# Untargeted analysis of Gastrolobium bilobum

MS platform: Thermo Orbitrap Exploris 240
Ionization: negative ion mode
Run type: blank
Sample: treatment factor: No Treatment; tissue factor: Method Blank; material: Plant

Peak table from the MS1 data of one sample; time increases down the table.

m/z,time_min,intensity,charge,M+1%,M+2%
168.836,3.17,4.9e4,-,-,-
161.885,3.17,4.2e4,-,-,-
100.905,3.17,2.9e4,-,-,-
191.932,3.17,5.1e4,-,-,-
275.906,3.18,6.7e4,-,-,-
182.999,3.19,1.6e5,-,-,-
199.007,3.19,3.4e4,-,-,-
194.924,3.19,3.3e4,-,-,-
157.012,3.19,2.9e4,-,-,-
462.805,3.19,3.7e4,-,-,-
363.973,3.19,3.5e4,-,-,-
191.020,3.19,6.6e4,-,-,-
212.882,3.19,3.5e4,-,-,-
191.855,3.20,3.6e4,-,-,-
90.028,3.20,4.3e4,-,-,-
294.982,3.20,3.4e4,-,-,-
256.921,3.20,3.2e4,-,-,-
191.946,3.20,2.6e4,-,-,-
192.841,3.20,2.6e4,-,-,-
227.054,3.20,7.2e4,-,-,-
182.973,3.20,6.3e4,-,-,-
264.882,3.20,4.0e4,-,-,-
174.865,3.21,3.7e4,-,-,-
144.943,3.21,3.3e4,-,-,-
396.892,3.21,2.8e4,-,-,-
327.906,3.21,2.6e4,-,-,-
394.891,3.21,2.2e5,-,-,-
183.004,3.21,7.4e4,-,-,-
196.894,3.21,5.3e4,-,-,-
182.999,3.21,1.4e5,-,-,-
265.851,3.21,3.9e4,-,-,-
236.830,3.21,3.4e4,-,-,-
332.869,3.22,4.3e4,-,-,-
199.007,3.22,3.1e4,-,-,-
227.059,3.22,7.6e4,-,-,-
207.051,3.22,4.3e4,-,-,-
411.881,3.22,3.7e4,-,-,-
79.018,3.22,3.4e4,-,-,-
82.029,3.22,2.8e4,-,-,-
310.931,3.22,8.9e4,-,-,-
160.038,3.22,3.7e4,-,-,-
367.907,3.22,3.0e4,-,-,-
144.992,3.23,4.3e4,-,-,-
338.859,3.23,3.8e4,-,-,-
164.836,3.23,9.7e4,-,-,-
378.918,3.23,6.8e4,-,-,-
182.980,3.23,1.3e5,-,-,-
194.924,3.23,4.0e4,-,-,-
66.010,3.24,9.0e4,-,-,-
183.004,3.24,6.2e4,-,-,-
80.002,3.24,5.7e4,-,-,-
462.805,3.24,4.1e4,-,-,-
174.002,3.24,3.4e4,-,-,-
220.962,3.24,3.0e4,-,-,-
147.019,3.24,2.6e4,-,-,-
395.894,3.24,3.5e4,-,-,-
178.815,3.24,2.9e4,-,-,-
462.879,3.24,7.8e4,-,-,-
182.978,3.25,1.4e5,-,-,-
96.020,3.25,4.1e4,-,-,-
162.978,3.25,3.8e4,-,-,-
332.869,3.25,3.6e4,-,-,-
84.991,3.25,3.0e4,-,-,-
182.999,3.25,1.3e5,-,-,-
318.872,3.25,2.6e4,-,-,-
388.841,3.25,2.6e4,-,-,-
174.002,3.26,4.3e4,-,-,-
177.903,3.26,4.2e4,-,-,-
196.894,3.26,3.8e4,-,-,-
386.859,3.26,3.0e4,-,-,-
335.891,3.26,4.2e4,-,-,-
191.932,3.26,3.8e4,-,-,-
142.897,3.26,2.9e4,-,-,-
340.836,3.26,2.8e4,-,-,-
229.937,3.26,3.2e4,-,-,-
114.990,3.27,4.6e4,-,-,-
121.039,3.27,3.2e4,-,-,-
184.916,3.27,3.3e4,-,-,-
194.989,3.27,4.8e4,-,-,-
530.865,3.27,3.4e4,-,-,-
155.874,3.27,1.1e5,-,-,-
275.880,3.27,4.5e4,-,-,-
237.871,3.27,3.2e4,-,-,-
411.881,3.28,4.9e4,-,-,-
254.927,3.28,2.8e4,-,-,-
164.957,3.28,5.1e4,-,-,-
273.020,3.28,5.0e4,-,-,-
82.972,3.28,4.6e4,-,-,-
190.888,3.28,4.4e4,-,-,-
162.894,3.28,3.8e4,-,-,-
417.854,3.28,3.3e4,-,-,-
256.921,3.28,3.2e4,-,-,-
142.982,3.28,2.8e4,-,-,-
174.926,3.28,2.7e4,-,-,-
104.954,3.28,2.6e4,-,-,-
90.028,3.28,4.0e4,-,-,-
338.859,3.28,3.6e4,-,-,-
376.812,3.28,3.6e4,-,-,-
343.894,3.29,6.1e4,-,-,-
182.974,3.29,4.7e4,-,-,-
182.999,3.29,1.3e5,-,-,-
335.891,3.29,3.5e4,-,-,-
160.038,3.29,3.2e4,-,-,-
311.169,3.29,3.2e4,-,-,-
183.003,3.29,5.5e4,-,-,-
234.872,3.29,3.6e4,-,-,-
82.029,3.29,2.9e4,-,-,-
170.944,3.29,2.6e4,-,-,-
201.906,3.30,3.4e4,-,-,-
293.176,3.30,2.8e4,-,-,-
297.985,3.30,2.7e4,-,-,-
240.871,3.30,5.8e4,-,-,-
126.881,3.30,4.5e4,-,-,-
203.074,3.30,3.7e4,-,-,-
199.007,3.30,2.9e4,-,-,-
228.979,3.30,6.0e4,-,-,-
332.869,3.30,3.9e4,-,-,-
177.092,3.30,2.5e4,-,-,-
158.979,3.30,3.4e4,-,-,-
121.944,3.30,3.2e4,-,-,-
93.021,3.31,1.5e5,-,-,-
384.862,3.31,7.1e4,-,-,-
192.841,3.31,3.7e4,-,-,-
210.969,3.31,3.4e4,-,-,-
182.999,3.31,1.3e5,-,-,-
316.875,3.31,8.3e4,-,-,-
229.009,3.31,6.7e4,-,-,-
80.002,3.31,5.0e4,-,-,-
121.039,3.31,4.9e4,-,-,-
540.821,3.31,4.3e4,-,-,-
79.018,3.31,4.0e4,-,-,-
145.039,3.31,3.6e4,-,-,-
135.042,3.31,3.5e4,-,-,-
112.999,3.31,3.3e4,-,-,-
363.973,3.32,3.5e4,-,-,-
68.002,3.32,1.2e5,-,-,-
182.980,3.32,1.1e5,-,-,-
157.872,3.32,6.1e4,-,-,-
306.919,3.32,4.9e4,-,-,-
264.882,3.32,3.9e4,-,-,-
174.002,3.32,4.2e4,-,-,-
318.872,3.32,2.7e4,-,-,-
162.978,3.33,3.2e4,-,-,-
239.871,3.33,2.9e4,-,-,-
66.010,3.33,9.7e4,-,-,-
228.979,3.33,5.7e4,-,-,-
190.888,3.33,5.2e4,-,-,-
157.012,3.33,4.2e4,-,-,-
184.984,3.33,4.2e4,-,-,-
297.985,3.33,2.8e4,-,-,-
203.074,3.33,2.7e4,-,-,-
114.990,3.34,4.7e4,-,-,-
265.851,3.34,3.9e4,-,-,-
212.979,3.34,1.3e5,-,-,-
182.980,3.34,8.4e4,-,-,-
233.930,3.34,3.3e4,-,-,-
87.009,3.34,1.4e5,-,-,-
68.996,3.34,1.6e5,-,-,-
275.880,3.34,3.9e4,-,-,-
316.948,3.35,1.5e5,-,-,-
104.954,3.35,4.6e4,-,-,-
342.877,3.35,2.8e4,-,-,-
237.871,3.35,3.6e4,-,-,-
273.020,3.35,3.2e4,-,-,-
384.935,3.35,7.6e4,-,-,-
163.986,3.35,5.5e4,-,-,-
148.939,3.35,2.6e4,-,-,-
396.891,3.35,6.8e4,-,-,-
363.973,3.35,4.6e4,-,-,-
474.835,3.35,2.6e4,-,-,-
247.960,3.36,1.4e5,-,-,-
238.870,3.36,4.5e4,-,-,-
135.042,3.36,3.7e4,-,-,-
192.841,3.36,2.8e4,-,-,-
194.989,3.36,4.4e4,-,-,-
170.944,3.36,4.1e4,-,-,-
234.872,3.36,4.1e4,-,-,-
254.926,3.36,2.6e4,-,-,-
200.986,3.36,2.8e4,-,-,-
203.074,3.36,2.7e4,-,-,-
464.878,3.37,3.3e4,-,-,-
188.888,3.37,2.6e4,-,-,-
57.976,3.37,6.0e4,-,-,-
162.987,3.37,3.6e4,-,-,-
161.046,3.37,4.1e4,-,-,-
96.020,3.37,3.9e4,-,-,-
142.982,3.37,3.5e4,-,-,-
68.996,3.38,1.4e5,-,-,-
318.980,3.38,1.2e5,-,-,-
294.982,3.38,2.7e4,-,-,-
174.002,3.38,4.3e4,-,-,-
160.038,3.38,3.3e4,-,-,-
171.932,3.38,3.3e4,-,-,-
159.894,3.38,2.8e4,-,-,-
68.996,3.39,1.4e5,-,-,-
452.923,3.39,4.1e4,-,-,-
162.978,3.39,3.9e4,-,-,-
168.989,3.39,7.6e4,-,-,-
182.999,3.39,7.2e4,-,-,-
99.926,3.39,6.7e4,-,-,-
192.900,3.39,3.6e4,-,-,-
162.893,3.39,4.2e4,-,-,-
121.944,3.39,3.9e4,-,-,-
293.177,3.39,3.2e4,-,-,-
102.957,3.40,1.1e5,-,-,-
227.074,3.40,3.1e4,-,-,-
121.039,3.40,3.1e4,-,-,-
184.890,3.40,2.8e4,-,-,-
90.028,3.40,2.7e4,-,-,-
333.938,3.40,5.6e4,-,-,-
316.909,3.40,3.0e4,-,-,-
199.007,3.40,2.8e4,-,-,-
182.985,3.40,2.0e5,-,-,-
178.903,3.40,2.9e4,-,-,-
203.075,3.40,2.9e4,-,-,-
170.833,3.41,7.3e4,-,-,-
102.949,3.41,4.0e4,-,-,-
162.978,3.41,3.5e4,-,-,-
224.909,3.41,3.2e4,-,-,-
325.862,3.41,2.7e4,-,-,-
344.979,3.41,7.6e4,-,-,-
210.969,3.41,4.1e4,-,-,-
142.982,3.41,3.2e4,-,-,-
177.903,3.41,9.9e4,-,-,-
146.923,3.41,7.8e4,-,-,-
168.836,3.41,5.5e4,-,-,-
172.830,3.42,4.9e4,-,-,-
316.739,3.42,6.6e4,-,-,-
85.946,3.42,2.8e4,-,-,-
68.996,3.42,1.1e5,-,-,-
265.851,3.42,3.2e4,-,-,-
157.931,3.42,4.3e4,-,-,-
103.937,3.42,2.7e4,-,-,-
338.859,3.43,2.6e4,-,-,-
119.947,3.43,9.9e4,-,-,-
183.000,3.43,5.9e4,-,-,-
330.899,3.43,5.1e4,-,-,-
464.879,3.43,3.0e4,-,-,-
238.932,3.43,6.3e4,-,-,-
130.937,3.43,3.2e4,-,-,-
171.947,3.43,2.0e5,-,-,-
82.029,3.43,3.2e4,-,-,-
285.909,3.43,2.7e4,-,-,-
363.973,3.44,3.3e4,-,-,-
277.906,3.44,2.8e4,-,-,-
171.932,3.44,2.5e4,-,-,-
147.927,3.44,7.5e4,-,-,-
273.891,3.44,6.6e4,-,-,-
104.954,3.44,3.5e4,-,-,-
242.873,3.44,2.7e4,-,-,-
189.921,3.44,4.3e4,-,-,-
129.936,3.45,2.0e5,-,-,-
98.939,3.45,1.3e5,-,-,-
191.020,3.45,6.6e4,-,-,-
355.158,3.45,4.2e4,-,-,-
374.907,3.45,3.1e4,-,-,-
236.830,3.45,5.4e4,-,-,-
265.951,3.45,4.9e4,-,-,-
320.890,3.45,3.7e4,-,-,-
159.887,3.45,2.9e4,-,-,-
195.906,3.45,6.5e4,-,-,-
103.937,3.45,2.9e4,-,-,-
162.978,3.45,2.7e4,-,-,-
325.862,3.45,3.0e4,-,-,-
68.996,3.46,1.0e5,-,-,-
214.880,3.46,7.0e4,-,-,-
318.875,3.46,3.6e4,-,-,-
83.931,3.46,2.8e4,-,-,-
203.075,3.46,2.6e4,-,-,-
223.909,3.46,8.1e4,-,-,-
88.004,3.46,3.5e4,-,-,-
132.900,3.46,3.0e4,-,-,-
262.912,3.46,4.9e4,-,-,-
147.947,3.46,3.4e4,-,-,-
172.947,3.46,3.4e4,-,-,-
320.871,3.46,3.3e4,-,-,-
101.941,3.47,7.1e4,-,-,-
174.926,3.47,6.0e4,-,-,-
99.926,3.47,1.1e5,-,-,-
135.043,3.47,4.6e4,-,-,-
96.020,3.47,3.9e4,-,-,-
170.944,3.47,2.7e4,-,-,-
215.877,3.47,1.1e5,-,-,-
79.018,3.47,4.5e4,-,-,-
413.881,3.47,2.7e4,-,-,-
161.046,3.47,3.8e4,-,-,-
165.895,3.48,4.8e4,-,-,-
203.937,3.48,3.1e4,-,-,-
237.871,3.48,3.1e4,-,-,-
289.890,3.48,3.0e4,-,-,-
134.898,3.48,2.8e4,-,-,-
84.991,3.48,2.7e4,-,-,-
121.039,3.48,4.2e4,-,-,-
252.903,3.49,6.2e4,-,-,-
383.190,3.49,4.9e4,-,-,-
203.074,3.49,3.1e4,-,-,-
158.975,3.49,2.9e4,-,-,-
250.887,3.49,3.4e4,-,-,-
144.992,3.49,3.3e4,-,-,-
147.947,3.49,3.2e4,-,-,-
238.870,3.49,2.8e4,-,-,-
68.996,3.49,8.2e4,-,-,-
413.881,3.49,2.7e4,-,-,-
221.903,3.50,5.0e4,-,-,-
231.924,3.50,3.5e4,-,-,-
328.904,3.50,1.2e5,-,-,-
367.907,3.50,5.3e4,-,-,-
173.829,3.50,5.2e4,-,-,-
196.902,3.50,5.0e4,-,-,-
162.931,3.50,2.5e4,-,-,-
259.816,3.50,5.4e4,-,-,-
317.830,3.50,3.6e4,-,-,-
539.787,3.51,3.7e4,-,-,-
189.921,3.51,3.0e4,-,-,-
79.018,3.51,3.0e4,-,-,-
163.025,3.51,3.0e4,-,-,-
300.920,3.51,3.8e4,-,-,-
318.737,3.51,3.6e4,-,-,-
227.055,3.51,6.2e4,-,-,-
174.887,3.51,5.7e4,-,-,-
144.916,3.51,3.7e4,-,-,-
363.973,3.52,2.7e4,-,-,-
345.894,3.52,4.0e4,-,-,-
196.922,3.52,3.6e4,-,-,-
203.074,3.52,3.3e4,-,-,-
262.976,3.52,2.9e4,-,-,-
171.831,3.52,1.8e5,-,-,-
257.819,3.52,1.6e5,-,-,-
184.916,3.52,1.1e5,-,-,-
231.939,3.52,3.2e4,-,-,-
160.038,3.52,3.1e4,-,-,-
184.984,3.52,3.0e4,-,-,-
154.869,3.52,2.9e4,-,-,-
68.002,3.52,1.2e5,-,-,-
82.029,3.52,3.9e4,-,-,-
145.039,3.52,2.8e4,-,-,-
68.996,3.53,9.1e4,-,-,-
182.919,3.53,2.8e4,-,-,-
390.842,3.53,2.5e4,-,-,-
160.936,3.53,6.9e4,-,-,-
192.841,3.53,4.8e4,-,-,-
315.833,3.53,4.1e4,-,-,-
130.940,3.53,2.9e4,-,-,-
159.939,3.53,2.7e4,-,-,-
189.861,3.54,6.6e4,-,-,-
191.858,3.54,4.9e4,-,-,-
155.874,3.54,3.6e4,-,-,-
260.916,3.54,1.7e5,-,-,-
155.866,3.54,1.2e5,-,-,-
182.900,3.54,5.6e4,-,-,-
280.898,3.54,5.1e4,-,-,-
150.934,3.54,3.3e4,-,-,-
135.042,3.54,3.2e4,-,-,-
224.804,3.54,3.2e4,-,-,-
256.846,3.54,1.0e5,-,-,-
294.896,3.54,3.8e4,-,-,-
83.931,3.54,3.7e4,-,-,-
134.891,3.54,3.3e4,-,-,-
238.913,3.54,3.3e4,-,-,-
184.993,3.54,2.7e4,-,-,-
194.856,3.54,1.3e5,-,-,-
112.999,3.54,3.2e4,-,-,-
200.852,3.54,2.9e4,-,-,-
198.851,3.55,5.4e4,-,-,-
159.887,3.55,4.0e4,-,-,-
202.906,3.55,3.4e4,-,-,-
354.829,3.55,3.5e4,-,-,-
216.880,3.55,1.4e5,-,-,-
265.148,3.55,2.9e4,-,-,-
108.936,3.55,2.7e4,-,-,-
117.929,3.55,1.6e5,-,-,-
255.822,3.55,1.6e5,-,-,-
185.911,3.56,1.1e5,-,-,-
231.885,3.56,3.5e4,-,-,-
339.200,3.56,3.0e4,-,-,-
82.972,3.56,3.7e4,-,-,-
218.876,3.56,1.1e5,-,-,-
247.892,3.56,4.8e4,-,-,-
230.901,3.56,4.1e4,-,-,-
161.046,3.56,3.2e4,-,-,-
277.906,3.56,6.2e4,-,-,-
355.158,3.56,2.9e4,-,-,-
227.054,3.57,5.0e4,-,-,-
419.855,3.57,4.0e4,-,-,-
207.051,3.57,3.4e4,-,-,-
154.869,3.57,2.8e4,-,-,-
338.761,3.57,3.1e4,-,-,-
196.853,3.57,1.2e5,-,-,-
326.845,3.57,2.8e4,-,-,-
285.908,3.57,3.6e4,-,-,-
130.940,3.57,3.5e4,-,-,-
218.849,3.57,5.3e4,-,-,-
250.887,3.57,4.3e4,-,-,-
234.791,3.57,2.8e4,-,-,-
82.029,3.57,2.7e4,-,-,-
195.811,3.58,9.9e4,-,-,-
286.841,3.58,6.1e4,-,-,-
229.001,3.58,3.6e4,-,-,-
200.852,3.58,3.1e4,-,-,-
134.891,3.58,3.5e4,-,-,-
